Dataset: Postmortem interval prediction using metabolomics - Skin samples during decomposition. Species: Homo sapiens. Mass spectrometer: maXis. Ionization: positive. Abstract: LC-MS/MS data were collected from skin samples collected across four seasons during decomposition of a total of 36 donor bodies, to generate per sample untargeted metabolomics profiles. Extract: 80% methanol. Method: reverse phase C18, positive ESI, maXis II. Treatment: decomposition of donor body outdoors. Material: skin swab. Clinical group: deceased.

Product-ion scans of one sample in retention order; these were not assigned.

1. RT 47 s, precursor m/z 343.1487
strong (>30%): 163.0753
medium (5-30%): 105.0354 163.0346 164.0789 314.0479
weak (<5%): 106.0352 154.9986 157.0702 164.0473 185.0605 226.9996 265.1499 287.0608

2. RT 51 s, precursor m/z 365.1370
strong (>30%): 365.1316
medium (5-30%): 271.0909
weak (<5%): 237.0654 274.1177 311.8361 321.2005 341.0778

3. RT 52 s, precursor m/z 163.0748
strong (>30%): 105.0224 163.0726
medium (5-30%): 90.1253 105.0358 110.0608

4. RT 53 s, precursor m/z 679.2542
strong (>30%): 337.1063 365.1299
medium (5-30%): 338.1078 366.0678 366.1433 445.2203
weak (<5%): 164.0928 236.9346 261.0719 267.0483 297.0096 337.0158 338.0596 340.0974 345.0693 365.0442 367.1989 587.1091

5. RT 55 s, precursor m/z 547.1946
strong (>30%): 337.1072 338.1106
medium (5-30%): 233.0766 234.0445 338.0559 483.1054
weak (<5%): 221.1111 337.0002 339.0922 352.0484 388.0827 413.1822 456.7193 470.9973

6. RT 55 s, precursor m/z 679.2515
strong (>30%): 337.0990 365.1350
medium (5-30%): 239.1308 337.0473 338.1075 365.0507 366.1282 367.1436 548.2969
weak (<5%): 130.1325 149.0634 164.0738 338.0636 364.1845 367.0945 368.1332 369.0396 381.2101

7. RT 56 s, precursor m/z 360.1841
strong (>30%): 163.0702
medium (5-30%): 105.0346 164.0406 164.0799 215.0168 227.7449 303.1047 343.1354

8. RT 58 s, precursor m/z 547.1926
strong (>30%): 337.0823 337.1079
medium (5-30%): 117.9251 232.9927 233.0802 236.1634 333.0373 336.9693 337.9906 338.0967 339.1003 429.0132
weak (<5%): 356.3249

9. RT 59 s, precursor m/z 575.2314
strong (>30%): 261.1100 337.1003 365.1336 366.1300
medium (5-30%): 234.0751 234.9508 262.1141 281.1320 289.0764 316.1330 338.1148 339.1090 363.9708 364.0751 365.1952 366.0475 533.2893 550.0555

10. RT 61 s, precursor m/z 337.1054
strong (>30%): 337.1026
medium (5-30%): 337.0497
weak (<5%): 337.0126

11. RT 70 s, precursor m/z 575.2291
strong (>30%): 261.1085 337.1083 365.1297
medium (5-30%): 231.0539 262.1085 311.1106 337.0148 338.1118 364.9635 365.0781 366.1403 433.6600 450.2605 532.0749 573.3181
weak (<5%): 235.0145 337.0483 370.6619

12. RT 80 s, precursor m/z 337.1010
strong (>30%): 337.0999
medium (5-30%): 251.3302

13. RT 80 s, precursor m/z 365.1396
strong (>30%): 365.1367
medium (5-30%): 147.9780 169.0515 300.9729

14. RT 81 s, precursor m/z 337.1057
strong (>30%): 337.1088
weak (<5%): 327.5571

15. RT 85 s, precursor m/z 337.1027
strong (>30%): 337.1059
medium (5-30%): 337.0127

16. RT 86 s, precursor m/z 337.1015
strong (>30%): 337.1061
medium (5-30%): 336.9974

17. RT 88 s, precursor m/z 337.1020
strong (>30%): 337.1013
medium (5-30%): 249.5462

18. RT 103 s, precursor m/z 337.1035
strong (>30%): 337.1064
medium (5-30%): 337.0130
weak (<5%): 337.0503

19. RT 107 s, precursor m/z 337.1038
strong (>30%): 337.1026
weak (<5%): 124.6667

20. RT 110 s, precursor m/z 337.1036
strong (>30%): 334.1599
medium (5-30%): 123.9964 254.8874

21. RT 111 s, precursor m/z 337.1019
strong (>30%): 337.1063
medium (5-30%): 306.0970

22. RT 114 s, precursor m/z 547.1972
strong (>30%): 233.0873 337.0662 337.1071 338.0865
medium (5-30%): 217.0704 232.9934 234.1001 336.9594 337.6555 338.0067 338.1599 347.1511 397.0466 415.2534
weak (<5%): 295.9378

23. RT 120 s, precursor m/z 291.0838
strong (>30%): 139.0229 139.0321 140.0477 291.0802
medium (5-30%): 123.0251 151.0391 161.0340 165.0479 208.0628 285.0685

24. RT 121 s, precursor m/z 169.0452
strong (>30%): 141.0580

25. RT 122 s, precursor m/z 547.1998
strong (>30%): 337.1033
medium (5-30%): 181.0775 232.9912 233.0475 233.0820 257.0240 299.1142 332.1505 337.3698 338.0863 338.1170 338.1574 339.1087 347.0972 353.1684 451.1248 482.4148
weak (<5%): 338.7471

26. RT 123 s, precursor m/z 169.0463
strong (>30%): 141.0577 169.0499
medium (5-30%): 126.0229 130.0129

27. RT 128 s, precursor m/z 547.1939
strong (>30%): 337.1047
medium (5-30%): 225.1102 233.0686 319.1558 321.0458 329.1002 337.0545 338.0371 338.0977 338.1187 367.1471 482.3056
weak (<5%): 311.2662 323.9081 339.0952 421.4271 501.1529 510.2712

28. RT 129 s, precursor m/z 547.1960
strong (>30%): 337.1037 338.1126
medium (5-30%): 232.9985 233.0679 336.9853 337.0126 338.0644 339.0877 340.1815 385.0300 453.1089 497.1585 517.1279 533.0783 535.4109
weak (<5%): 213.1460 472.0977 501.9129

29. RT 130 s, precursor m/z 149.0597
strong (>30%): 149.0623
medium (5-30%): 105.0373

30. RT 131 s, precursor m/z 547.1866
strong (>30%): 337.0976 338.1036
medium (5-30%): 163.0861 164.0765 193.0163 201.0052 233.0792 233.1096 319.0284 339.1125 347.1300 365.1174
weak (<5%): 284.7245 337.0341 338.0358 339.6662 340.1187 345.1187

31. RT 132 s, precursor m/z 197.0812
strong (>30%): 151.0380 179.0445 179.0705 197.0834
medium (5-30%): 110.0386 125.0817 161.0958 168.1050 181.0791

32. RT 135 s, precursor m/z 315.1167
strong (>30%): 149.0596
medium (5-30%): 105.0377 150.0521 150.0631 178.0641 194.0582 197.0881 209.0854 221.0725 227.0872 263.0875 281.0789 281.1099
weak (<5%): 146.8373 167.0456 184.0741 209.0366 263.0594

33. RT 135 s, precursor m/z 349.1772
strong (>30%): 154.0750 185.0725 187.0905
medium (5-30%): 125.0578 186.0895 187.0732 187.1888 251.0899 347.1442

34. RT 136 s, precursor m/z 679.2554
strong (>30%): 337.1048 365.1348
medium (5-30%): 149.0702 338.1215 366.1382 367.1487
weak (<5%): 185.0814 289.0306 336.9870 338.0504 339.1257 340.1837 341.0522 555.1240

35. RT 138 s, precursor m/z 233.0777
strong (>30%): 233.0774
medium (5-30%): 157.0893

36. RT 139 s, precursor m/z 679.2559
strong (>30%): 337.1014 365.1417 366.1438
medium (5-30%): 130.1663 313.0995 326.1477 327.0386 337.0499 337.3363 338.1078 365.0351 366.1067 367.0952 367.1654
weak (<5%): 197.0124 285.0636 316.0949 437.0120

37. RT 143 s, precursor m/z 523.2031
strong (>30%): 337.1017
medium (5-30%): 163.0620 209.0711 279.1124 281.1122 283.1303 305.1152 322.0501 335.2044 337.0686 337.9417 338.0575 338.0972 338.1176 348.0077 403.0876 470.1540 499.1549

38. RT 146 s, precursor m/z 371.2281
strong (>30%): 89.0473 125.0385 133.0894 134.0896 149.0568 163.1127 177.1007 178.1117 185.0695 187.0967 221.1208 239.1565 265.9594 271.1201 319.1965 327.1922 354.2236 369.1495

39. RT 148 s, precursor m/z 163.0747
strong (>30%): 163.0779
medium (5-30%): 105.0314

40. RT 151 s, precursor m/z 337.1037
strong (>30%): 157.0765 223.0603 335.2312 335.2568
medium (5-30%): 132.1322

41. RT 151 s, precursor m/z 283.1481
strong (>30%): 90.9419 101.0626 161.1342 181.1609 199.1676 199.2077 205.1795 226.1121 241.2124 247.0110 247.2454 265.1211 265.2559 269.0283 281.0732 281.0915
medium (5-30%): 213.1872

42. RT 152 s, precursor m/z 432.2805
strong (>30%): 415.2470 416.2536
medium (5-30%): 111.8965 131.0759 133.0916 160.9827 177.0968 177.1156 221.1319 233.0645 257.1407 265.1661 345.1332 361.1430 370.2156 375.1079 416.1885 416.2913

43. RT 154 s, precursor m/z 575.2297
strong (>30%): 337.1076 365.1369 366.1500
medium (5-30%): 163.0817 192.0723 207.1078 233.0559 234.0794 235.0741 259.0908 261.1142 262.0668 310.1756 319.1075 335.1048 338.1100 365.0748 383.1269

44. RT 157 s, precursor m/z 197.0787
strong (>30%): 197.0763
medium (5-30%): 196.0978

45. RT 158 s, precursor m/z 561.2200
strong (>30%): 231.0566 249.0720 337.1085 387.1337
medium (5-30%): 151.0509 157.0523 171.0690 213.0483 227.1546 250.0592 257.1096 302.9974 342.9103 388.1317 389.1050 403.1131 405.1523 542.1868

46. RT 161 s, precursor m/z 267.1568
strong (>30%): 249.1119 267.1559
medium (5-30%): 157.0441 185.0549 219.1052 221.1166 231.1033 232.0970 249.1549 250.1198 250.1516 251.1123
weak (<5%): 175.0690 181.0939 187.0392 218.1061 231.1413 237.0795

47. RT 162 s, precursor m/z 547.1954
strong (>30%): 337.1022
medium (5-30%): 163.0779 216.0195 233.0582 259.0946 287.0492 309.9203 338.0977 339.0991 365.1419 368.1150
weak (<5%): 233.0944 235.0830 324.0129 339.8412 359.1663 389.0223 405.1350

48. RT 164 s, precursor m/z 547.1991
strong (>30%): 337.1032
medium (5-30%): 181.0404 199.0661 233.0074 233.0756 237.1343 338.1099 361.0226 491.1267
weak (<5%): 293.0931 323.9893 339.0400 339.1118 343.1062 365.1085 387.1577 507.1136 514.2132

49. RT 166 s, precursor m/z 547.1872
strong (>30%): 337.1073
medium (5-30%): 163.9711 176.0454 207.0974 217.0097 225.1306 233.0781 234.0673 237.1255 250.0810 263.1446 291.1259 303.1717 307.1503 334.1361 337.0128 337.1677 338.1109

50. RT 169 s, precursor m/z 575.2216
strong (>30%): 261.1047 337.0986 365.1375 575.2153
medium (5-30%): 149.0515 210.0867 243.1047 249.0621 251.0941 265.1496 296.0524 297.1597 307.1339 333.1736 334.1126 338.1111 366.1442 425.0601

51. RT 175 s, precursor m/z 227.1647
strong (>30%): 109.1013 127.1130 191.1462 209.1501 227.1673
medium (5-30%): 123.0724 123.1239 124.0934 127.0839 128.1172 139.1097 149.1377 151.0659 151.1177 163.1412 167.1460 169.1204 173.1049

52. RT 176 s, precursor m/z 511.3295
strong (>30%): 267.1516
medium (5-30%): 181.0486 197.0794 199.0787 237.1319 267.0427 268.1504 269.1189 271.0909 304.9744 316.1085 317.0811 331.1931 335.0781 339.1662 352.1680 357.0299 401.2328

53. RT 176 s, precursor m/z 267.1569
strong (>30%): 267.1552
medium (5-30%): 249.1092
weak (<5%): 99.0368 135.1071 140.0801 169.0374 178.1006 192.0777 207.0871 219.1041 221.0152 221.0830 231.1499 245.0499 250.1750 251.1325 265.2253 265.2670

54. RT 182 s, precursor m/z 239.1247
strong (>30%): 163.0723
medium (5-30%): 105.0384 117.0839 119.0456 124.9946 137.0996 163.0183 163.0440 165.0960 178.0613 195.1025 203.1597 205.0538
weak (<5%): 127.0680 209.8785

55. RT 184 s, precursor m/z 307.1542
strong (>30%): 307.1554
medium (5-30%): 175.1097 181.0424 203.1074 211.0796 261.1116 265.2646 272.1512 273.0892 273.1862 289.1753 289.2107

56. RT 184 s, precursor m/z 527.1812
strong (>30%): 181.0511 337.1064
medium (5-30%): 137.0578 177.0755 180.9604 182.0287 185.0889 191.0659 193.0856 211.0088 239.1281 291.1298 295.1033 325.0937 338.0985 344.1068 390.0566 525.1843

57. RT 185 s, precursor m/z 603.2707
strong (>30%): 415.1639
medium (5-30%): 227.0604 245.0696 263.0793 416.1687
weak (<5%): 181.0501 209.0440 246.0694 264.0846 417.1708 433.1822

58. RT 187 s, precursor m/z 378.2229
strong (>30%): 171.1013 189.1113 190.1121
medium (5-30%): 125.0958 172.1024 175.1483 180.0447 189.0552 189.0700 189.1609 195.1235 204.1290 233.0771 278.0381 278.2667 279.2001 315.2087 355.1997

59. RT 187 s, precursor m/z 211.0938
strong (>30%): 149.0620 211.0929
medium (5-30%): 98.9871 105.0355 109.0258 109.0859 123.1115 135.1129 149.0347 150.0601 151.1418 151.1550 182.0955 193.1251 193.1517 194.1608
weak (<5%): 95.0813 193.1070

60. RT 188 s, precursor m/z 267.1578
strong (>30%): 249.1148
medium (5-30%): 129.0682 167.1089 187.0666 189.0777 199.0741 204.0581 206.0864 207.1242 209.0979 209.1206 219.0998 221.1205 227.0037 234.0926 249.0618 250.1124 263.0766
